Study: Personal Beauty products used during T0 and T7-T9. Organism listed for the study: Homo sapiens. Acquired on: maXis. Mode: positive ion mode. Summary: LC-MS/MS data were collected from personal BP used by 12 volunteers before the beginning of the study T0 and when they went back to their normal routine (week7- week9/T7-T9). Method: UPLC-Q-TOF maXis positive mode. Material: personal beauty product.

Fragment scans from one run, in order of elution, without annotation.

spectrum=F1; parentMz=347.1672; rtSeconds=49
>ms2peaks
84.9577 | 9 / 102.9443 | 3
149.0983 | 11 / 163.1466 | 10
170.8870 | 13 / 184.9732 | 8
185.0435 | 20 / 185.0792 | 100
185.1160 | 11 / 186.0265 | 5
186.0811 | 23 / 203.0883 | 11
228.9814 | 7 / 265.0608 | 10
275.1495 | 10 / 279.7622 | 5
309.0855 | 11

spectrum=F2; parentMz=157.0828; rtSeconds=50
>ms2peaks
81.0690 | 10 / 106.0248 | 21
128.9484 | 20 / 139.9555 | 9
157.0813 | 100

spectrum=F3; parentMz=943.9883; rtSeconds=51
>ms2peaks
185.0732 | 16 / 362.0790 | 20
447.0512 | 12 / 451.7713 | 15
545.8514 | 23 / 559.9258 | 19
576.1438 | 15 / 588.8969 | 27
609.8583 | 12 / 624.9835 | 24
635.6943 | 19 / 671.5735 | 18
682.1140 | 13 / 705.9847 | 17
735.7882 | 16 / 777.9792 | 13
785.3214 | 19 / 796.7106 | 12
800.8514 | 20 / 801.1777 | 13
857.7894 | 20 / 874.4282 | 17
890.9717 | 10 / 893.9352 | 19
924.7172 | 15 / 928.2631 | 10
928.4448 | 12 / 943.9958 | 100

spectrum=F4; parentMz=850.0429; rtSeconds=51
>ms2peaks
245.9408 | 22 / 246.9241 | 33
293.8679 | 21 / 299.9343 | 23
310.9511 | 23 / 320.9225 | 23
328.9639 | 27 / 336.1528 | 30
350.9685 | 20 / 391.9303 | 25
403.9538 | 23 / 411.9401 | 31
419.1331 | 29 / 431.9316 | 42
442.9414 | 20 / 464.9779 | 21
524.0670 | 24 / 524.9821 | 26
541.9661 | 25 / 563.9660 | 43
584.9669 | 27 / 655.9738 | 19
676.0062 | 29 / 727.2123 | 21
808.0054 | 100 / 809.0111 | 29
813.0040 | 23 / 850.0475 | 73

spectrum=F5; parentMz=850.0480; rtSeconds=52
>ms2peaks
236.9643 | 21 / 257.9465 | 21
265.0153 | 20 / 298.9194 | 16
307.9435 | 18 / 319.9224 | 21
339.9430 | 15 / 359.9523 | 16
363.0555 | 23 / 389.9489 | 21
428.8383 | 17 / 432.9270 | 16
451.9568 | 21 / 452.9338 | 17
475.1538 | 16 / 493.9525 | 15
524.1442 | 16 / 543.9647 | 16
543.9823 | 15 / 583.9769 | 15
675.9562 | 20 / 675.9896 | 39
686.3101 | 20 / 701.5175 | 18
754.4113 | 15 / 808.0016 | 100
808.9986 | 32 / 850.0492 | 26

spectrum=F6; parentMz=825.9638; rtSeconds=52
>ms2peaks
229.9630 | 19 / 241.9231 | 30
245.8940 | 39 / 268.2126 | 25
329.8839 | 28 / 387.0767 | 26
411.9440 | 20 / 422.7140 | 17
435.0275 | 25 / 451.9232 | 25
467.9145 | 24 / 469.9206 | 17
525.0549 | 22 / 568.8612 | 24
572.7749 | 19 / 616.9777 | 24
636.0049 | 24 / 661.2786 | 22
693.9448 | 24 / 694.1915 | 19
694.9146 | 18 / 698.2410 | 22
719.9128 | 22 / 778.1232 | 19
783.9122 | 19 / 812.2953 | 37
823.0535 | 21 / 825.9616 | 100

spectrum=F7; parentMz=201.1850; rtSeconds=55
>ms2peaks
87.0279 | 21 / 89.0649 | 57
95.0845 | 49 / 97.9909 | 36
103.0733 | 100 / 116.0053 | 38
117.0912 | 40 / 131.1064 | 30
137.0613 | 32 / 146.9673 | 28
155.1098 | 42 / 168.1098 | 45
177.9757 | 29 / 179.1073 | 37
181.9520 | 36 / 182.9831 | 42
183.0773 | 27 / 183.1499 | 34
191.0159 | 34 / 195.9963 | 20
201.1817 | 89

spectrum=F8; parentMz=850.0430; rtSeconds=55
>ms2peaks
228.9091 | 19 / 248.9240 | 21
258.9532 | 17 / 300.9335 | 25
340.9187 | 19 / 344.9388 | 16
358.9310 | 24 / 359.9071 | 17
383.9814 | 26 / 387.9299 | 25
411.9400 | 20 / 417.0112 | 16
426.9509 | 19 / 471.9569 | 16
513.2015 | 18 / 516.6886 | 18
526.0667 | 22 / 526.9699 | 21
543.9440 | 20 / 544.9366 | 21
566.9473 | 18 / 574.0175 | 15
675.9860 | 50 / 728.9126 | 17
808.0036 | 100 / 808.9928 | 36
810.0421 | 25 / 850.0463 | 42

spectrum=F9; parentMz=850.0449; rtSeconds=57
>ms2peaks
175.9895 | 30 / 185.0826 | 26
207.0210 | 22 / 234.9612 | 18
261.8308 | 25 / 266.9283 | 22
273.1712 | 20 / 298.9195 | 23
299.1808 | 22 / 317.9380 | 28
361.0547 | 28 / 411.1497 | 20
418.8931 | 19 / 451.9615 | 22
475.9474 | 22 / 476.8847 | 18
495.0756 | 19 / 543.9395 | 46
563.9391 | 24 / 618.9251 | 31
675.9778 | 56 / 677.8528 | 21
702.3342 | 21 / 808.0031 | 100
809.0021 | 29 / 831.1066 | 22
847.9315 | 22 / 850.0543 | 45

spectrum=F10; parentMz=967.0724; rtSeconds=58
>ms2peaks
185.0728 | 28 / 247.9277 | 32
250.9292 | 29 / 259.0781 | 62
315.2074 | 28 / 321.9383 | 41
336.9114 | 30 / 385.2525 | 28
403.0395 | 27 / 439.1215 | 39
442.0048 | 32 / 472.9380 | 35
484.0878 | 24 / 516.7701 | 42
529.2498 | 41 / 537.1776 | 30
540.9855 | 42 / 550.8745 | 26
563.8325 | 25 / 598.6921 | 28
699.0979 | 25 / 737.4393 | 38
801.1835 | 26 / 801.7745 | 26
922.0043 | 100 / 922.1198 | 29
923.0392 | 26 / 947.2018 | 26

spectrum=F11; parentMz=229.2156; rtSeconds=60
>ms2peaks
100.9890 | 44 / 104.0384 | 31
105.0343 | 27 / 115.9604 | 32
119.0831 | 36 / 151.0374 | 100
155.0826 | 19 / 163.9322 | 37
168.0996 | 46 / 186.9549 | 7
192.1745 | 33 / 193.1623 | 22
195.1346 | 44 / 198.1285 | 29
204.9635 | 38 / 205.9869 | 33
211.0962 | 31 / 213.1265 | 44

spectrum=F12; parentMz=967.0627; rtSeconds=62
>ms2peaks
126.1240 | 4 / 135.0023 | 34
313.2091 | 38 / 321.2037 | 31
373.9235 | 27 / 386.9515 | 22
432.4728 | 11 / 433.4366 | 22
477.1014 | 22 / 502.9176 | 16
564.0587 | 22 / 617.9211 | 27
659.8937 | 25 / 674.8485 | 20
675.9438 | 31 / 703.9574 | 25
710.7674 | 29 / 756.2032 | 17
805.4313 | 17 / 806.0803 | 21
808.0117 | 24 / 837.7616 | 22
902.2574 | 4 / 919.2900 | 20
922.0129 | 100 / 922.0729 | 27
923.0208 | 32

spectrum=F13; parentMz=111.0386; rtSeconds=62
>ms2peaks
79.0183 | 98 / 87.0028 | 100
100.0303 | 81

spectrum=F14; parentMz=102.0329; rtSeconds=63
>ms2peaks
79.0147 | 100 / 85.0291 | 37
88.0199 | 65 / 97.0270 | 28

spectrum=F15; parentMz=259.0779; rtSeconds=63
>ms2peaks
85.1024 | 21 / 120.0895 | 31
127.0545 | 26 / 169.0622 | 27
189.1279 | 24 / 222.1618 | 15
241.1783 | 13 / 248.3001 | 27
257.1934 | 23 / 259.0779 | 100

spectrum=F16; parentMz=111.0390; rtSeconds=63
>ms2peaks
88.0247 | 100 / 88.0956 | 21
90.0091 | 55 / 99.0267 | 92
99.9945 | 28

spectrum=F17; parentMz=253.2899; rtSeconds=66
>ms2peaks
85.0988 | 18 / 101.0589 | 40
109.1071 | 42 / 113.1348 | 29
115.0778 | 36 / 139.1053 | 25
147.0649 | 35 / 183.2117 | 40
186.0834 | 25 / 196.0575 | 35
212.1263 | 27 / 219.0869 | 100
219.1136 | 36 / 220.0867 | 28
220.1073 | 31 / 225.1170 | 52
235.2079 | 36 / 237.1296 | 40

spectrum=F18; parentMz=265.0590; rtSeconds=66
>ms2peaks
102.0164 | 51 / 135.1132 | 42
139.9883 | 54 / 144.9618 | 45
152.0278 | 32 / 163.9677 | 36
164.0950 | 38 / 165.0437 | 41
170.0123 | 40 / 174.9992 | 45
175.0255 | 47 / 190.0226 | 51
192.9633 | 38 / 193.0333 | 75
194.0252 | 100 / 195.0290 | 50
196.0353 | 52 / 197.0246 | 31
203.9858 | 42 / 208.0433 | 51
212.1234 | 41 / 217.9860 | 30
221.1792 | 42 / 246.9269 | 33
247.0394 | 43 / 249.1467 | 35
249.2001 | 37 / 265.0567 | 58

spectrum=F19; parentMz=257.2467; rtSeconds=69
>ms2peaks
95.0844 | 81 / 105.0689 | 100
133.0828 | 75 / 135.0601 | 36
135.1156 | 89 / 181.1376 | 78
189.1221 | 75 / 189.1822 | 84
196.0659 | 48 / 216.1963 | 55
224.1546 | 62 / 236.9429 | 61
239.1267 | 86 / 239.1605 | 34
239.2035 | 72 / 243.0406 | 84

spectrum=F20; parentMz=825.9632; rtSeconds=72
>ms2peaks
185.0811 | 39 / 234.9213 | 46
245.0466 | 27 / 337.9006 | 30
344.9459 | 37 / 365.1606 | 40
377.0977 | 45 / 406.9196 | 42
408.4931 | 40 / 412.9248 | 33
422.2397 | 39 / 426.9957 | 31
460.8585 | 33 / 471.9220 | 27
481.9246 | 26 / 551.1539 | 33
582.9582 | 33 / 595.2961 | 26
614.8164 | 39 / 615.8026 | 32
693.9764 | 31 / 709.9088 | 28
725.4703 | 35 / 762.0142 | 34
770.1909 | 36 / 822.0163 | 49
823.0159 | 30 / 825.9648 | 100

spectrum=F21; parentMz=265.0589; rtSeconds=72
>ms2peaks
97.0622 | 45 / 100.9649 | 36
102.0907 | 41 / 103.0470 | 24
107.9741 | 46 / 130.9903 | 31
139.9812 | 58 / 147.0468 | 58
165.0462 | 46 / 173.1264 | 24
174.9886 | 40 / 191.0542 | 34
192.0255 | 41 / 193.0406 | 41
197.0273 | 20 / 199.9963 | 51
207.1695 | 31 / 211.0071 | 28
216.9773 | 57 / 219.0526 | 41
226.9969 | 21 / 230.9315 | 51
247.0532 | 48 / 247.1955 | 24
263.1188 | 58 / 265.0563 | 100

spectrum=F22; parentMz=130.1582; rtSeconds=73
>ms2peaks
91.0628 | 24 / 97.0309 | 42
103.0450 | 31 / 106.0124 | 35
110.0164 | 36 / 112.9635 | 40
130.1596 | 100

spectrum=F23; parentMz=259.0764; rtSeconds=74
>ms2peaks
109.1009 | 48 / 123.0442 | 44
161.1365 | 38 / 189.1269 | 99
191.0378 | 35 / 219.0468 | 38
233.0633 | 35 / 236.0012 | 27
239.2342 | 41 / 257.1456 | 23
259.0800 | 100

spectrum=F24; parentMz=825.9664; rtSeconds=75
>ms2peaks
129.0522 | 25 / 185.0746 | 26
243.7415 | 21 / 246.9269 | 20
247.8868 | 21 / 252.9359 | 18
261.9079 | 19 / 284.9028 | 27
307.9051 | 33 / 313.0930 | 27
318.8494 | 18 / 337.8934 | 17
366.1073 | 22 / 385.1625 | 22
396.0495 | 27 / 402.0181 | 17
470.9208 | 29 / 581.9147 | 17
582.9393 | 20 / 597.2478 | 17
693.9452 | 22 / 695.9524 | 23
696.7655 | 20 / 708.5696 | 31
711.9869 | 20 / 720.9691 | 23
765.3162 | 23 / 825.9559 | 100

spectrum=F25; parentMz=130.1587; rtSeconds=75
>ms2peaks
99.0722 | 18 / 99.1257 | 37
118.9984 | 75 / 130.1588 | 100

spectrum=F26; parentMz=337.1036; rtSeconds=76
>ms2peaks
166.0438 | 40 / 176.9877 | 23
180.1863 | 24 / 180.9396 | 32
223.1259 | 31 / 224.0772 | 31
230.8682 | 21 / 248.0496 | 26
248.3064 | 34 / 253.0908 | 26
255.0999 | 11 / 265.0670 | 37
271.1082 | 42 / 277.1446 | 21
277.2042 | 45 / 289.1531 | 34
292.1259 | 38 / 292.8666 | 40
309.1365 | 44 / 314.1362 | 30
315.0836 | 9 / 315.1082 | 18
315.1612 | 9 / 333.2067 | 38
337.1005 | 100

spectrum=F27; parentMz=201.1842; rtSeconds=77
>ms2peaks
83.0481 | 27 / 89.0574 | 38
95.0869 | 25 / 97.0642 | 17
101.0549 | 8 / 115.0693 | 16
115.9989 | 11 / 117.0913 | 17
132.1328 | 18 / 139.1147 | 17
143.9988 | 15 / 146.0337 | 15
146.9529 | 16 / 158.9687 | 13
164.0492 | 26 / 165.0897 | 33
170.0615 | 26 / 170.1264 | 24
182.0700 | 15 / 183.1365 | 15
187.7848 | 24 / 188.1092 | 24
201.1820 | 100

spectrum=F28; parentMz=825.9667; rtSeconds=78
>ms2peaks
185.0783 | 46 / 236.9643 | 43
244.8851 | 40 / 245.8872 | 34
246.8989 | 41 / 250.9071 | 29
265.0510 | 48 / 323.1807 | 26
338.1092 | 43 / 339.8881 | 22
358.8594 | 36 / 411.1375 | 35
467.9318 | 39 / 469.9250 | 45
470.9081 | 34 / 490.9087 | 47
525.9619 | 38 / 556.9239 | 35
581.9176 | 29 / 582.9299 | 30
583.9479 | 38 / 694.9357 | 34
787.3337 | 27 / 788.8796 | 44
789.0638 | 31 / 822.0017 | 46
822.0530 | 45 / 825.9651 | 100

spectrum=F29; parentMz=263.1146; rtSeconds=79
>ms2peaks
86.9723 | 45 / 103.0471 | 49
153.9853 | 13 / 155.0430 | 35
162.9689 | 27 / 163.0069 | 100
171.0664 | 39 / 173.0482 | 57
174.9914 | 54 / 175.0255 | 50
182.0620 | 23 / 188.9800 | 56
189.0232 | 64 / 190.0212 | 36
191.0719 | 97 / 219.0556 | 33
219.0709 | 35 / 220.0484 | 36
227.0960 | 48 / 235.0190 | 35
237.0593 | 50 / 247.2239 | 28
261.1847 | 28

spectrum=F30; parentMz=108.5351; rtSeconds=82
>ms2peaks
90.9453 | 35 / 96.2824 | 15
96.4287 | 11 / 96.4795 | 23
98.5143 | 100 / 100.2114 | 35

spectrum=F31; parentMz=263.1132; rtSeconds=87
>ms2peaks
102.9502 | 81 / 116.9642 | 65
121.8430 | 9 / 131.9727 | 100
141.9662 | 87 / 147.0323 | 50
149.1297 | 72 / 152.0792 | 54
160.9901 | 69 / 164.0439 | 15
170.0147 | 40 / 171.0141 | 72
182.0702 | 79 / 183.0529 | 29
185.1054 | 81 / 189.0153 | 81
191.0775 | 54 / 193.0018 | 76
205.1970 | 81 / 207.0350 | 62
240.0989 | 75 / 241.2801 | 34
247.0361 | 96 / 247.2392 | 62

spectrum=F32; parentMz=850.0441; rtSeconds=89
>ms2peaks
175.9868 | 14 / 185.0760 | 16
187.0798 | 18 / 227.9505 | 15
250.9196 | 23 / 292.2206 | 15
321.9131 | 14 / 342.9036 | 15
349.9820 | 13 / 359.9334 | 19
389.9135 | 21 / 433.9624 | 14
448.0981 | 15 / 461.2813 | 14
557.9844 | 13 / 563.9490 | 14
640.1124 | 17 / 642.8565 | 27
675.9438 | 17 / 694.0081 | 15
695.9629 | 14 / 696.0311 | 15
807.9044 | 14 / 807.9984 | 100
808.0852 | 18 / 808.9896 | 19
809.9795 | 16 / 850.0504 | 19

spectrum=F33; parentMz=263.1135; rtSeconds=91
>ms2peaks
91.0400 | 34 / 102.9442 | 25
116.9606 | 68 / 144.1849 | 4
147.0034 | 60 / 147.0396 | 39
147.1192 | 7 / 162.1071 | 30
174.9887 | 35 / 176.9825 | 35
182.0672 | 100 / 183.0181 | 30
189.0291 | 29 / 189.1138 | 10
189.1330 | 7 / 190.9982 | 31
191.0793 | 52 / 203.0613 | 23
203.9887 | 21 / 207.0345 | 34
209.0654 | 9 / 217.0126 | 29
219.0204 | 33 / 219.0615 | 34
237.0577 | 28 / 245.1464 | 44
247.0510 | 39 / 255.0682 | 32

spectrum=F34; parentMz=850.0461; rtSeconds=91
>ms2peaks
107.0322 | 24 / 154.0938 | 23
170.1445 | 33 / 185.0719 | 23
185.0975 | 21 / 219.0557 | 21
227.9235 | 27 / 247.9370 | 27
248.9208 | 19 / 299.9204 | 26
343.2277 | 21 / 360.9487 | 42
391.9339 | 19 / 401.9344 | 22
451.9570 | 26 / 452.9507 | 17
483.1301 | 20 / 543.9639 | 28
572.6607 | 25 / 595.0248 | 19
629.9879 | 18 / 666.2415 | 23
675.9820 | 19 / 694.0134 | 18
807.9983 | 100 / 808.9924 | 24
809.0331 | 46 / 850.0421 | 57

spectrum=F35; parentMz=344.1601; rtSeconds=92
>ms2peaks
77.9808 | 14 / 119.0418 | 15
119.0895 | 17 / 155.0454 | 13
163.0755 | 20 / 165.0437 | 11
166.0515 | 20 / 182.0664 | 22
185.0434 | 20 / 185.0782 | 100
191.0241 | 20 / 191.0596 | 21
198.1172 | 22 / 220.0247 | 13
227.0839 | 23 / 263.1148 | 23
263.2609 | 15 / 265.1124 | 17
269.2490 | 12 / 284.3126 | 14
288.0489 | 22 / 291.0731 | 15
298.1294 | 14 / 301.0334 | 18
304.9090 | 13 / 308.6660 | 8
309.0853 | 18

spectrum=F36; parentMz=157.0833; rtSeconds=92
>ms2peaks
83.0825 | 37 / 113.0396 | 50
126.0437 | 58 / 150.9170 | 15
157.0835 | 100

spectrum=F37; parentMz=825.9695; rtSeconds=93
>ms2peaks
185.0786 | 100 / 265.9093 | 35
321.9347 | 19 / 336.8784 | 34
357.9111 | 50 / 358.8933 | 29
360.2579 | 23 / 378.8914 | 33
396.4810 | 34 / 416.9341 | 33
433.9667 | 29 / 457.2809 | 18
469.9077 | 20 / 471.9008 | 43
477.4664 | 27 / 561.9315 | 26
568.0319 | 31 / 581.9437 | 32
583.9239 | 19 / 614.9648 | 20
625.9976 | 30 / 648.7626 | 28
678.9970 | 32 / 693.9438 | 27
695.9370 | 22 / 763.9093 | 43
823.0109 | 23 / 825.9598 | 57

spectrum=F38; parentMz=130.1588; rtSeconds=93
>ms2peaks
97.5133 | 100 / 97.9869 | 95
111.0343 | 92

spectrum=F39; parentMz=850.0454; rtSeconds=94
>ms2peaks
185.0786 | 24 / 245.9314 | 31
250.9070 | 28 / 279.9516 | 26
304.9402 | 27 / 315.9559 | 36
317.9343 | 35 / 321.9631 | 32
373.9620 | 29 / 393.4546 | 31
395.9863 | 24 / 438.0970 | 35
461.9989 | 23 / 465.1964 | 25
502.8954 | 27 / 520.7725 | 26
543.8558 | 32 / 543.9688 | 33
589.5095 | 28 / 598.8620 | 32
606.0298 | 27 / 635.9597 | 24
675.0656 | 36 / 675.9869 | 32
766.7469 | 19 / 804.6813 | 25
807.9997 | 100 / 850.0488 | 85

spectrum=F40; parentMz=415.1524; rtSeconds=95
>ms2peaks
90.9755 | 100 / 163.0018 | 43
184.1197 | 56 / 185.0761 | 26
187.0826 | 65 / 195.0290 | 40
250.0827 | 20 / 251.0425 | 45
252.1903 | 25 / 253.0159 | 39
253.1162 | 17 / 254.0722 | 14
301.1335 | 30 / 343.1872 | 44
345.1677 | 31 / 359.3491 | 39
362.1707 | 34 / 369.3515 | 28
379.2473 | 27 / 381.0575 | 33
392.1937 | 33 / 413.2725 | 84
413.3089 | 30

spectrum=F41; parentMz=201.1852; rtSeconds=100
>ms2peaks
89.0592 | 37 / 95.0825 | 48
111.9853 | 47 / 155.0479 | 58
159.9678 | 58 / 173.0141 | 59
179.9543 | 63 / 182.0660 | 100
183.0154 | 38 / 183.1494 | 54
185.0786 | 42 / 188.0110 | 25
189.1275 | 49 / 191.0729 | 54
191.2358 | 21 / 194.1527 | 31
194.8763 | 5 / 195.1734 | 24
196.2441 | 35 / 201.1880 | 55

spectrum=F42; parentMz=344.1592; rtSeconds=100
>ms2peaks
109.0615 | 6 / 121.1004 | 8
140.0660 | 8 / 146.0385 | 6
154.9711 | 6 / 159.1166 | 8
163.0831 | 9 / 164.0517 | 9
164.0747 | 10 / 173.0141 | 8
182.0654 | 7 / 185.0784 | 100
185.1246 | 7 / 191.0214 | 7
191.0716 | 14 / 191.1258 | 10
200.0752 | 7 / 212.0076 | 7
215.0520 | 6 / 237.0250 | 7
263.1138 | 21 / 273.1185 | 7
289.0316 | 6 / 293.1117 | 7
295.0071 | 6 / 304.1423 | 8
309.0830 | 6 / 317.2045 | 7

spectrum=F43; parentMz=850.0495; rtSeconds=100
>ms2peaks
185.0829 | 13 / 223.9939 | 15
236.9582 | 20 / 326.9872 | 14
340.9297 | 15 / 346.9836 | 23
358.9309 | 24 / 384.7726 | 14
452.9466 | 17 / 517.3485 | 11
535.9616 | 13 / 543.9633 | 21
551.9993 | 14 / 573.8412 | 16
591.2920 | 13 / 625.9677 | 20
675.9633 | 21 / 675.9721 | 15
693.9874 | 17 / 703.9681 | 19
723.2184 | 12 / 772.1733 | 14
773.3448 | 17 / 786.0400 | 12
789.9575 | 15 / 808.0033 | 100
808.9985 | 33 / 850.0444 | 53

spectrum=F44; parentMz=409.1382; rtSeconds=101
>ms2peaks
100.9990 | 11 / 129.0221 | 34
147.0312 | 21 / 174.9924 | 24
175.0255 | 12 / 183.0208 | 12
183.0530 | 10 / 185.1408 | 19
191.0652 | 25 / 193.0001 | 15
219.0586 | 11 / 220.0956 | 10
246.2713 | 11 / 247.0494 | 64
253.0719 | 11 / 265.0593 | 100
266.0610 | 18 / 277.0818 | 13
291.1105 | 15 / 292.9620 | 12
309.0853 | 13 / 314.0471 | 11
328.0810 | 13 / 336.1636 | 13
341.2418 | 11 / 353.0832 | 13
370.2346 | 12 / 396.9720 | 13

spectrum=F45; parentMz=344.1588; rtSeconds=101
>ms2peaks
100.0442 | 9 / 128.0402 | 8
154.9612 | 7 / 155.0478 | 10
156.0520 | 8 / 163.0703 | 8
173.0481 | 6 / 174.9861 | 7
181.0868 | 5 / 182.0731 | 19
182.1558 | 10 / 185.0787 | 100
186.1201 | 10 / 191.0461 | 7
191.0752 | 10 / 227.0840 | 9
235.0860 | 5 / 237.0224 | 5
237.0725 | 20 / 255.0619 | 4
263.1147 | 44 / 264.1266 | 9
274.0919 | 8 / 291.0814 | 7
301.0542 | 8 / 309.0923 | 20
319.1833 | 6 / 325.2568 | 8

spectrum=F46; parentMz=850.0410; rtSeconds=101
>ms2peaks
161.0331 | 28 / 185.0813 | 30
236.9643 | 22 / 246.0000 | 29
299.9273 | 21 / 334.9619 | 21
337.9455 | 26 / 339.9393 | 26
359.9410 | 19 / 391.9261 | 32
410.9520 | 25 / 432.9568 | 28
459.9374 | 31 / 466.7284 | 23
481.8769 | 22 / 523.9594 | 25
539.9685 | 24 / 543.9485 | 25
591.1518 | 20 / 629.2248 | 31
643.0482 | 24 / 652.9872 | 31
675.9672 | 21 / 807.9971 | 100
808.1080 | 23 / 809.0118 | 27
810.0023 | 21 / 846.9878 | 33

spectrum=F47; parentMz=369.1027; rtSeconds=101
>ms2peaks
117.0912 | 34 / 125.0236 | 26
135.1179 | 34 / 169.0158 | 34
169.1967 | 37 / 171.0117 | 63
183.0132 | 66 / 183.1768 | 26
206.0981 | 23 / 208.0921 | 26
210.1418 | 34 / 225.0579 | 24
225.1081 | 27 / 226.0606 | 29
226.1383 | 23 / 243.0673 | 100
271.0854 | 24 / 277.1315 | 26
296.0837 | 26 / 297.0858 | 33
298.0886 | 32 / 299.0775 | 32
299.1222 | 30 / 316.2068 | 48
358.2420 | 38 / 363.2071 | 21
367.1465 | 36 / 367.2646 | 26

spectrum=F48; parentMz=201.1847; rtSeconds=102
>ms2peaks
95.0903 | 55 / 97.0623 | 51
103.0733 | 46 / 115.9218 | 19
134.9701 | 46 / 141.9783 | 51
147.0276 | 44 / 147.1120 | 37
158.9612 | 45 / 159.0289 | 38
161.0938 | 41 / 161.9730 | 39
164.0493 | 62 / 167.0804 | 38
177.1519 | 47 / 182.0673 | 52
183.1338 | 40 / 185.0841 | 31
191.0490 | 33 / 191.0753 | 98
191.7916 | 45 / 193.0049 | 30
201.1833 | 100

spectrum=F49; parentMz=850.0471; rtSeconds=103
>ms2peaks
185.0769 | 26 / 227.9236 | 27
268.0142 | 31 / 273.1022 | 22
319.9368 | 24 / 342.9664 | 27
369.9633 | 21 / 382.0323 | 33
385.7717 | 34 / 411.9442 | 48
413.0626 | 33 / 419.0925 | 23
449.9646 | 26 / 521.2810 | 26
525.5699 | 39 / 530.0504 | 23
543.9534 | 30 / 579.1874 | 27
673.1252 | 21 / 675.9873 | 34
676.9916 | 46 / 694.0033 | 32
695.9844 | 27 / 707.7924 | 25
747.7104 | 30 / 807.9942 | 100
809.0063 | 38 / 826.7452 | 39

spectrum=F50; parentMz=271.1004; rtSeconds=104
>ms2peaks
87.0798 | 61 / 91.0439 | 25
97.0976 | 40 / 119.0809 | 25
140.0684 | 55 / 144.9763 | 33
145.0888 | 32 / 163.0095 | 48
163.0958 | 87 / 182.0701 | 56
189.0176 | 100 / 195.1346 | 32
199.0614 | 94 / 207.0327 | 34
208.0291 | 31 / 211.2055 | 46
212.1467 | 28 / 225.0213 | 40
226.0308 | 58 / 233.0302 | 38
234.0540 | 59 / 234.9886 | 40
235.0258 | 38 / 235.0587 | 35
236.0534 | 50 / 237.9969 | 32
255.1382 | 46 / 255.2335 | 27

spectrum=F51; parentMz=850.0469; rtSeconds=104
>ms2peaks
299.9309 | 33 / 340.9262 | 31
351.1325 | 29 / 358.9387 | 34
382.9111 | 29 / 388.9880 | 25
389.9374 | 34 / 408.9679 | 24
431.1265 | 24 / 431.9410 | 86
459.3197 | 30 / 482.8159 | 33
543.2166 | 29 / 551.4300 | 30
563.9562 | 27 / 579.0728 | 29
626.7243 | 48 / 630.3726 | 29
675.9789 | 41 / 677.9979 | 39
682.6542 | 44 / 690.7446 | 28
808.0058 | 57 / 809.3466 | 29
810.0028 | 32 / 810.9650 | 34
819.8263 | 30 / 850.0378 | 100
